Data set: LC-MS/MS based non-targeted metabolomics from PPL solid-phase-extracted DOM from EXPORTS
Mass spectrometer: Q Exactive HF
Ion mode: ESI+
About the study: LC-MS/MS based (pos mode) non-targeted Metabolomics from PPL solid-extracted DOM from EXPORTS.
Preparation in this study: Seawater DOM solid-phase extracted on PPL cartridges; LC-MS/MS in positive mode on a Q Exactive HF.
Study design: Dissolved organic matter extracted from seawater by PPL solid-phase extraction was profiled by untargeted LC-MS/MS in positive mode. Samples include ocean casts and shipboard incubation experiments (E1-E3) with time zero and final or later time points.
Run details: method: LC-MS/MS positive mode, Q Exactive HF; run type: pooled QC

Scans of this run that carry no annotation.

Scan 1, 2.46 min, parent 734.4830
strong [> 30 %]: 74.0971, 183.1624, 185.1593
medium [10–30 %]: 147.1859, 216.8920
weak [≤ 10 %]: 61.9268, 75.1005, 184.1654, 216.9179, 270.2600, 294.2245, 303.3326, 404.1932

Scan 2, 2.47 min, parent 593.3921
strong [> 30 %]: 74.0971, 183.1624
medium [10–30 %]: 147.1863, 185.1597
weak [≤ 10 %]: 77.9380, 91.0583, 143.9060, 199.0079

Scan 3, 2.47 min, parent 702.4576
strong [> 30 %]: 74.0971, 183.1624
medium [10–30 %]: 147.1852, 185.1592, 217.7984
weak [≤ 10 %]: 56.9040, 71.0324, 180.9660, 181.1536, 521.4843

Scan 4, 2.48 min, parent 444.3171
strong [> 30 %]: 74.0971
medium [10–30 %]: 57.0706, 218.8479
weak [≤ 10 %]: 303.3284, 392.3654, 425.2667

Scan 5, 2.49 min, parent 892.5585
strong [> 30 %]: 74.0971, 183.1624
medium [10–30 %]: 147.1863, 401.2943, 403.2897
weak [≤ 10 %]: 124.0232, 185.1594, 292.2273, 303.3114, 303.3434

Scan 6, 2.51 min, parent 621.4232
strong [> 30 %]: 74.0971, 183.1625
medium [10–30 %]: 147.1860, 185.1596
weak [≤ 10 %]: 319.0700

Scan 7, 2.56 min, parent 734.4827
strong [> 30 %]: 74.0971, 183.1624, 185.1591
medium [10–30 %]: 147.1861, 216.8960
weak [≤ 10 %]: 75.1003, 109.0773, 145.8813, 184.1664, 294.2296, 303.3149, 485.1252, 505.2403, 583.5584

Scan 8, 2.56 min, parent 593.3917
strong [> 30 %]: 74.0971, 183.1628
medium [10–30 %]: 185.1591
weak [≤ 10 %]: 91.0581, 147.1857, 149.0798

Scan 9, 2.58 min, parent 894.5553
strong [> 30 %]: 74.0971, 183.1625
medium [10–30 %]: 147.1860, 185.1600, 219.1641, 401.2948, 403.2911
weak [≤ 10 %]: 75.8851, 203.7572, 231.8902, 303.3304, 353.9313, 405.2907

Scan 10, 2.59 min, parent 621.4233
strong [> 30 %]: 74.0971, 183.1625
medium [10–30 %]: 147.1859, 185.1592
weak [≤ 10 %]: 184.1663

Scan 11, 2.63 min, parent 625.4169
strong [> 30 %]: 74.0971, 185.1593
medium [10–30 %]: 183.1625
weak [≤ 10 %]: 143.8435, 147.1850, 168.2096, 174.1636, 614.2852

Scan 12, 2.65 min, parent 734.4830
strong [> 30 %]: 74.0971, 183.1625, 185.1595
medium [10–30 %]: 147.1857, 216.9064
weak [≤ 10 %]: 58.0779, 60.0058, 75.1005, 262.7092, 292.2292, 303.3336, 405.2944, 550.0661, 610.6139

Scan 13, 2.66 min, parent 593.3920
strong [> 30 %]: 74.0971, 183.1619
medium [10–30 %]: 303.3239
weak [≤ 10 %]: 54.0172, 91.0572, 116.0209, 185.1590, 586.0085

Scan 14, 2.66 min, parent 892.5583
strong [> 30 %]: 74.0971, 183.1626
medium [10–30 %]: 147.1861, 185.1591, 303.3238, 401.2934, 403.2905
weak [≤ 10 %]: 118.8803, 120.1186, 230.1186, 292.2261, 754.9937

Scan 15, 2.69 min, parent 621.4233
strong [> 30 %]: 74.0971, 183.1624
medium [10–30 %]: 147.1857, 185.1593
weak [≤ 10 %]: 563.8719

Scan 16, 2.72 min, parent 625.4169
strong [> 30 %]: 74.0971, 185.1591
medium [10–30 %]: 183.1626
weak [≤ 10 %]: 147.1856, 147.9150, 182.9335, 201.8176, 303.3302, 313.0833, 575.9189

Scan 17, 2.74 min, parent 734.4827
strong [> 30 %]: 74.0971, 183.1624, 185.1594
medium [10–30 %]: 147.1860
weak [≤ 10 %]: 75.1007, 184.1660, 210.1632, 223.1801, 274.1707, 294.2262, 403.2953, 405.2895, 548.0394, 641.6588

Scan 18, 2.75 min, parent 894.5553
strong [> 30 %]: 74.0971, 183.1624
medium [10–30 %]: 147.1857, 185.1599, 216.9085, 401.2933, 403.2906
weak [≤ 10 %]: 67.0744, 292.2272, 303.3232, 405.2884, 445.2722

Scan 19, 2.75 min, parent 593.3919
strong [> 30 %]: 74.0971, 183.1627
medium [10–30 %]: 147.1858, 185.1600
weak [≤ 10 %]: 62.9793, 87.9479, 270.8487, 303.3138, 384.3238

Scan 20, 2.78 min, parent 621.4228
strong [> 30 %]: 74.0971, 183.1625
medium [10–30 %]: 147.1857, 185.1594
weak [≤ 10 %]: 75.1001

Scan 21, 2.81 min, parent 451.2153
strong [> 30 %]: 393.2095, 451.2145
weak [≤ 10 %]: 80.9354, 83.0649, 303.3253

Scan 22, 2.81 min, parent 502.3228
strong [> 30 %]: 74.0971
medium [10–30 %]: 57.0706, 349.1847
weak [≤ 10 %]: 89.8756, 97.1187, 214.9905, 303.3432

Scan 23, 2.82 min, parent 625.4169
strong [> 30 %]: 74.0971, 185.1594
medium [10–30 %]: 147.1858, 183.1622
weak [≤ 10 %]: 65.0258, 80.1053, 188.0067, 303.3403, 501.1956

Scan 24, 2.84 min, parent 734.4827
strong [> 30 %]: 74.0971, 183.1625, 185.1594
medium [10–30 %]: 147.1853
weak [≤ 10 %]: 65.0490, 66.0382, 93.9379, 93.9455, 184.1674, 197.9653, 223.1879, 225.8109, 294.2247, 381.4140

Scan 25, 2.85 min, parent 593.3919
strong [> 30 %]: 74.0970, 183.1625
medium [10–30 %]: 147.1854, 185.1595, 303.3204
weak [≤ 10 %]: 57.8892, 82.0094, 271.8230

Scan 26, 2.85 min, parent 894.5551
strong [> 30 %]: 74.0970, 183.1623, 185.1594
medium [10–30 %]: 147.1855, 292.2290, 303.3315, 401.2926, 403.2895
weak [≤ 10 %]: 70.9276, 249.7947, 294.2256, 730.3828

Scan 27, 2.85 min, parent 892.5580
strong [> 30 %]: 74.0970, 183.1623
medium [10–30 %]: 147.1855, 185.1598, 401.2957, 403.2914
weak [≤ 10 %]: 235.1421, 292.2283, 303.3252

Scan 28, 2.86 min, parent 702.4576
strong [> 30 %]: 74.0971, 183.1625
medium [10–30 %]: 147.1857, 185.1594
weak [≤ 10 %]: 81.9775, 89.8927, 146.1335, 224.1883, 292.2263, 368.1366, 527.2352, 690.1321

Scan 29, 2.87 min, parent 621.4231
strong [> 30 %]: 74.0971, 183.1625
medium [10–30 %]: 185.1594
weak [≤ 10 %]: 57.0709, 147.1856, 222.8658, 533.2897, 617.9386

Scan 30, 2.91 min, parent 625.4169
strong [> 30 %]: 74.0970, 185.1593
medium [10–30 %]: 183.1624
weak [≤ 10 %]: 147.1856, 284.9253, 305.0126, 527.8480

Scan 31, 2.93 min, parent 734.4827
strong [> 30 %]: 74.0971, 183.1623, 185.1594
medium [10–30 %]: 147.1859, 218.0889
weak [≤ 10 %]: 53.0561, 180.1851, 184.1664, 218.0632, 294.2257, 670.5500

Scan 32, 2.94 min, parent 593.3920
strong [> 30 %]: 74.0970, 183.1626
medium [10–30 %]: 185.1594, 303.3298
weak [≤ 10 %]: 86.1073, 147.1856, 374.8516, 386.2801

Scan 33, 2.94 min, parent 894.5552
strong [> 30 %]: 74.0971, 183.1624, 185.1595
medium [10–30 %]: 147.1857, 401.2920, 403.2934
weak [≤ 10 %]: 104.9911, 224.2029, 292.2294, 294.2253, 304.8804, 342.0877, 405.2856

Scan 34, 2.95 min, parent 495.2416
strong [> 30 %]: 437.2365, 495.2396
weak [≤ 10 %]: 55.0258, 375.1944, 436.6552

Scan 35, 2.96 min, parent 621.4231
strong [> 30 %]: 74.0971, 183.1624
medium [10–30 %]: 185.1594
weak [≤ 10 %]: 57.0709, 122.8330, 147.1855, 152.0224, 303.3079, 303.3421, 462.0539, 593.1263

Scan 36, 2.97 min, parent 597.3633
strong [> 30 %]: 74.0971
medium [10–30 %]: 185.1578, 444.3154
weak [≤ 10 %]: 73.9177, 193.8594, 303.3280, 371.2246

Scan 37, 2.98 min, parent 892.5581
strong [> 30 %]: 74.0970, 183.1624
medium [10–30 %]: 147.1857, 185.1588, 292.2276, 401.2927
weak [≤ 10 %]: 67.8837, 138.1475, 224.1911, 224.2131, 403.2934

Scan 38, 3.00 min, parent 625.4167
strong [> 30 %]: 74.0971, 185.1597
medium [10–30 %]: 147.1855, 183.1624
weak [≤ 10 %]: 120.9668, 121.1156, 203.1052, 241.7238, 301.9250, 369.3881, 410.8424

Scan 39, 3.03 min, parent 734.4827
strong [> 30 %]: 74.0970, 183.1622, 185.1594
medium [10–30 %]: 147.1855, 218.0814
weak [≤ 10 %]: 184.1669, 212.7799, 292.2302, 294.2272, 303.3224, 613.2456

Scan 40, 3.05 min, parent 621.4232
strong [> 30 %]: 74.0971, 183.1625
medium [10–30 %]: 185.1597
weak [≤ 10 %]: 147.1858, 292.2318, 303.3408

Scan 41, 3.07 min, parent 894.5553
strong [> 30 %]: 74.0971, 183.1626, 185.1591
medium [10–30 %]: 147.1858, 216.8846, 216.9112, 401.2982, 403.2907
weak [≤ 10 %]: 184.1658, 184.8665, 292.2296, 294.2251, 303.3307, 405.2873

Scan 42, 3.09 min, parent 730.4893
strong [> 30 %]: 74.0971, 183.1626
medium [10–30 %]: 147.1857, 185.1595
weak [≤ 10 %]: 103.0077, 184.1658, 217.7954, 292.2284, 294.2255, 401.2950, 403.2903, 448.4268, 468.0958

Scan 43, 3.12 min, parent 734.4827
strong [> 30 %]: 74.0971, 183.1625, 185.1595
medium [10–30 %]: 147.1856
weak [≤ 10 %]: 71.0733, 218.0715, 218.0964, 294.2275, 345.2346, 405.7217, 448.9682, 472.6502, 656.1575

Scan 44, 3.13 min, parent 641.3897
strong [> 30 %]: 74.0971
medium [10–30 %]: 216.9000, 488.3407
weak [≤ 10 %]: 57.0707, 89.0602, 97.9454, 133.0861, 216.9262, 303.3346, 310.0194, 366.0831, 369.0764, 415.2527

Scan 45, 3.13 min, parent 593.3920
strong [> 30 %]: 74.0971, 183.1626
medium [10–30 %]: 185.1604, 303.3451
weak [≤ 10 %]: 91.0581, 147.1864, 192.9790, 268.1863, 303.3098

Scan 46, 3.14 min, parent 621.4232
strong [> 30 %]: 74.0971, 183.1624
medium [10–30 %]: 147.1856, 185.1595
weak [≤ 10 %]: 57.0707, 216.8037, 303.3321

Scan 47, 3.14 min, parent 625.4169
strong [> 30 %]: 74.0971, 185.1595
medium [10–30 %]: 183.1627
weak [≤ 10 %]: 56.9206, 147.1862, 320.1960, 602.1089

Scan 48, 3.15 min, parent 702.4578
strong [> 30 %]: 74.0971, 183.1627, 216.8324
medium [10–30 %]: 147.1857, 185.1596, 303.3114
weak [≤ 10 %]: 216.8580, 266.7098, 310.7720, 416.4499

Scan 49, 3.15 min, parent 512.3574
strong [> 30 %]: 74.0971
medium [10–30 %]: 183.1630
weak [≤ 10 %]: 95.8957, 147.1856, 185.1589, 206.0924, 303.3367, 412.3019

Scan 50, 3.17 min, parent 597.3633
strong [> 30 %]: 74.0971
medium [10–30 %]: 371.2275, 444.3157
weak [≤ 10 %]: 57.0707, 133.0860, 139.8843, 155.0443

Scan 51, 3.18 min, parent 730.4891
strong [> 30 %]: 74.0971, 183.1624
medium [10–30 %]: 147.1858, 185.1595
weak [≤ 10 %]: 184.1666, 292.2282, 294.2261, 303.3115, 303.3516, 401.2959, 403.2908

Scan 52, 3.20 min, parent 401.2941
strong [> 30 %]: 74.0971
medium [10–30 %]: 183.1622, 217.9286
weak [≤ 10 %]: 110.0700, 147.1857, 224.1429, 300.8931, 344.7094

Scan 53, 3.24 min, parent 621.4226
strong [> 30 %]: 74.0971, 183.1624
medium [10–30 %]: 147.1855, 185.1593
weak [≤ 10 %]: 57.0707, 72.0338, 217.2769, 303.3195, 447.9374, 599.7935

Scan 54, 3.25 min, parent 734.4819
strong [> 30 %]: 74.0971, 183.1623, 185.1593
medium [10–30 %]: 147.1856, 216.9087
weak [≤ 10 %]: 216.9343, 303.3254, 507.9356, 539.3175

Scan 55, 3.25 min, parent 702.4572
strong [> 30 %]: 74.0971, 183.1624
medium [10–30 %]: 147.1858, 185.1593, 217.8188
weak [≤ 10 %]: 53.9535, 66.0514, 72.8785, 75.0815, 154.1770, 303.3317, 441.8228, 474.1169

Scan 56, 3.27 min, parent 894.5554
strong [> 30 %]: 74.0971, 183.1624, 185.1598
medium [10–30 %]: 147.1858, 403.2894
weak [≤ 10 %]: 69.0656, 86.1186, 224.2246, 261.1078, 401.2957, 402.2300, 510.0095, 774.2863

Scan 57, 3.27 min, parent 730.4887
strong [> 30 %]: 74.0971, 183.1624
medium [10–30 %]: 147.1857, 185.1595
weak [≤ 10 %]: 57.0706, 217.2072, 292.2291, 294.2257, 303.3137, 401.2924, 403.2902

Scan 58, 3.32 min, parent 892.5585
strong [> 30 %]: 74.0971, 183.1624
medium [10–30 %]: 147.1853, 185.1595, 218.0549, 401.2932, 403.2898
weak [≤ 10 %]: 83.0363, 132.1248, 214.0470, 292.2259, 303.3302, 565.8129

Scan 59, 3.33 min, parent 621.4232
strong [> 30 %]: 74.0971, 183.1624
medium [10–30 %]: 185.1595
weak [≤ 10 %]: 57.0708, 74.8874, 93.0443, 147.1857, 303.3117, 303.3465

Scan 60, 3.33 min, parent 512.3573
strong [> 30 %]: 74.0970
medium [10–30 %]: 183.1617, 216.7688
weak [≤ 10 %]: 89.0606, 147.1858, 185.1600, 216.7945, 246.8828, 303.3297, 317.8977, 431.1037, 492.7609

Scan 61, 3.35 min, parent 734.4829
strong [> 30 %]: 74.0971, 183.1624, 185.1596
medium [10–30 %]: 147.1858
weak [≤ 10 %]: 67.9523, 233.0011, 243.8260, 294.2262, 303.3323, 477.4632, 530.0653, 660.0270, 716.6647

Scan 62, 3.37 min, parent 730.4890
strong [> 30 %]: 74.0971, 183.1625
medium [10–30 %]: 147.1857, 185.1594
weak [≤ 10 %]: 217.2061, 292.2295, 294.2250, 303.3312, 309.8977, 401.2936, 403.2914, 455.7943

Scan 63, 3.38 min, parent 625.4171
strong [> 30 %]: 74.0971, 185.1596
medium [10–30 %]: 183.1623
weak [≤ 10 %]: 65.0037, 75.9870, 147.1848, 224.2334, 599.6688, 599.8617

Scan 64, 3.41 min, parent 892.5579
strong [> 30 %]: 74.0970, 183.1624
medium [10–30 %]: 147.1858, 185.1607, 401.2953
weak [≤ 10 %]: 178.7914, 200.9811, 222.8935, 292.2282, 326.1607, 403.2946, 535.5912, 774.6634

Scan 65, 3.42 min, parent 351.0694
strong [> 30 %]: 173.0949, 205.0848, 351.0691
medium [10–30 %]: 216.9745
weak [≤ 10 %]: 51.0744, 58.9668, 75.9408, 92.0292, 179.9815, 216.9481, 303.3335

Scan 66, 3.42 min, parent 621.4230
strong [> 30 %]: 74.0970, 183.1624
medium [10–30 %]: 147.1857, 185.1593
weak [≤ 10 %]: 77.0467, 216.7711, 216.7982, 218.8478, 273.0752, 303.3092, 303.3425

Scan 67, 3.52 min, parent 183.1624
strong [> 30 %]: 74.0971
medium [10–30 %]: 57.0706, 113.9641
weak [≤ 10 %]: 56.9428, 72.9378, 90.9477, 98.9844, 123.0807, 131.9742, 141.9589, 155.9745, 159.9457, 159.9689, 165.0915

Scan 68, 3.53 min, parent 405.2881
strong [> 30 %]: 74.0970
medium [10–30 %]: 216.7954, 216.8218
weak [≤ 10 %]: 67.9119, 119.8885, 147.1856, 185.1600, 197.1614, 255.7908, 303.3394

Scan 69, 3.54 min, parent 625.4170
strong [> 30 %]: 74.0971, 185.1593
medium [10–30 %]: 183.1622
weak [≤ 10 %]: 75.1005, 147.1854, 389.6890, 549.2103, 558.0202

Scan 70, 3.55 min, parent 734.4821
strong [> 30 %]: 74.0971, 183.1625, 185.1594
medium [10–30 %]: 147.1861
weak [≤ 10 %]: 75.1003, 85.9344, 200.8338, 218.0418, 218.0672, 294.2263, 295.6986, 303.3135, 696.5444

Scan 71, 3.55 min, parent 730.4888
strong [> 30 %]: 74.0971, 183.1624
medium [10–30 %]: 147.1858, 185.1593
weak [≤ 10 %]: 184.1642, 292.2287, 294.2247, 303.3198, 401.2923, 403.2897

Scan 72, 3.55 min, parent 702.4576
strong [> 30 %]: 74.0970, 183.1624
medium [10–30 %]: 147.1858, 185.1597, 223.9726
weak [≤ 10 %]: 83.9902, 403.0450, 524.5849

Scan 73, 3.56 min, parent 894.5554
strong [> 30 %]: 74.0971, 183.1624, 185.1589
medium [10–30 %]: 147.1856, 401.2936, 403.2917
weak [≤ 10 %]: 126.1056, 224.2289, 292.2307, 360.7582, 448.2955, 587.6963, 781.2715

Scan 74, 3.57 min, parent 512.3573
strong [> 30 %]: 74.0970
medium [10–30 %]: 183.1623, 185.1597
weak [≤ 10 %]: 64.0560, 82.9683, 92.8790, 147.1853

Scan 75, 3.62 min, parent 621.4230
strong [> 30 %]: 74.0970, 183.1624
medium [10–30 %]: 147.1856, 185.1593
weak [≤ 10 %]: 57.0709, 126.1631, 224.1808, 325.1489, 470.5715, 477.0231, 564.4436

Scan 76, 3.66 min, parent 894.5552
strong [> 30 %]: 74.0971, 183.1624, 185.1594, 217.0679
medium [10–30 %]: 147.1857, 401.2935, 403.2899
weak [≤ 10 %]: 72.1054, 184.1657, 292.2261, 303.3209, 765.7593

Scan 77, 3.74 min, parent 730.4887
strong [> 30 %]: 74.0971, 183.1624
medium [10–30 %]: 147.1857, 185.1595
weak [≤ 10 %]: 66.0264, 292.2266, 294.2240, 401.2957, 403.2903, 502.7493, 574.8640

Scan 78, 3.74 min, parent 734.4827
strong [> 30 %]: 74.0971, 183.1626, 185.1592
medium [10–30 %]: 147.1857
weak [≤ 10 %]: 63.9678, 184.1657, 297.0505, 405.2925, 504.7742, 524.2213

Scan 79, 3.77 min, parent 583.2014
strong [> 30 %]: 463.2530, 583.2012
medium [10–30 %]: 216.8071
weak [≤ 10 %]: 54.9862, 216.8332, 246.2668, 254.3140, 303.3388, 417.9450, 480.6629

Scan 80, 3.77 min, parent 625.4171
strong [> 30 %]: 74.0971, 185.1592
medium [10–30 %]: 147.1853, 183.1632
weak [≤ 10 %]: 116.1081, 224.2545

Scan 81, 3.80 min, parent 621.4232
strong [> 30 %]: 74.0971, 183.1623
medium [10–30 %]: 147.1855, 185.1597
weak [≤ 10 %]: 57.0706, 142.9914, 303.3135

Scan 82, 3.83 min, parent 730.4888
strong [> 30 %]: 74.0970, 183.1624
medium [10–30 %]: 147.1858, 185.1593
weak [≤ 10 %]: 57.0705, 75.1003, 89.0600, 184.1647, 223.0751, 292.2276, 294.2262, 401.2923, 403.2916, 577.4020

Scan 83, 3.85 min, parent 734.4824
strong [> 30 %]: 74.0970, 183.1624, 185.1593
weak [≤ 10 %]: 75.1005, 95.9015, 147.1859, 184.1645, 186.1630, 218.1938, 218.2183, 245.7881, 255.1274, 294.2278, 303.3435

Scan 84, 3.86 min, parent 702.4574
strong [> 30 %]: 74.0971, 183.1621
medium [10–30 %]: 147.1858, 185.1596, 220.0635
weak [≤ 10 %]: 93.9755, 186.7907

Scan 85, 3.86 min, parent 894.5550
strong [> 30 %]: 74.0970, 183.1623, 185.1593
medium [10–30 %]: 147.1862, 223.2263, 401.2950, 403.2895
weak [≤ 10 %]: 264.7695, 292.2278, 294.2249, 405.2871, 872.8194

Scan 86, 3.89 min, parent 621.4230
strong [> 30 %]: 74.0970, 183.1624
medium [10–30 %]: 185.1594
weak [≤ 10 %]: 63.9049, 73.9427, 75.0416, 139.1449, 147.1855, 151.0451, 452.0338, 513.4208

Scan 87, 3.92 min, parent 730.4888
strong [> 30 %]: 74.0971, 183.1624
medium [10–30 %]: 147.1857, 185.1592
weak [≤ 10 %]: 57.0707, 75.1002, 184.1657, 219.7745, 269.7279, 292.2292, 294.2254, 401.2936, 403.2898

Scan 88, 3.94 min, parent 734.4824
strong [> 30 %]: 74.0971, 183.1626, 185.1593
weak [≤ 10 %]: 54.9161, 64.0664, 75.1004, 147.1860, 294.2242, 303.3323, 463.1735, 550.0998

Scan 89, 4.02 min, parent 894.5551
strong [> 30 %]: 74.0970, 183.1624, 185.1588
medium [10–30 %]: 147.1853, 401.2938, 403.2936
weak [≤ 10 %]: 124.1567, 224.2327, 259.8889, 292.2286

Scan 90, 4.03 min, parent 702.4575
strong [> 30 %]: 74.0971, 183.1623
medium [10–30 %]: 147.1855, 185.1591
weak [≤ 10 %]: 82.9592, 217.1218, 416.3038

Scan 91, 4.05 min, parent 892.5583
strong [> 30 %]: 74.0970, 183.1626
medium [10–30 %]: 185.1587, 219.2095, 292.2288, 401.2930, 403.2903
weak [≤ 10 %]: 63.0847, 106.9183, 147.1859, 207.8133, 219.1881, 303.3156, 556.8798
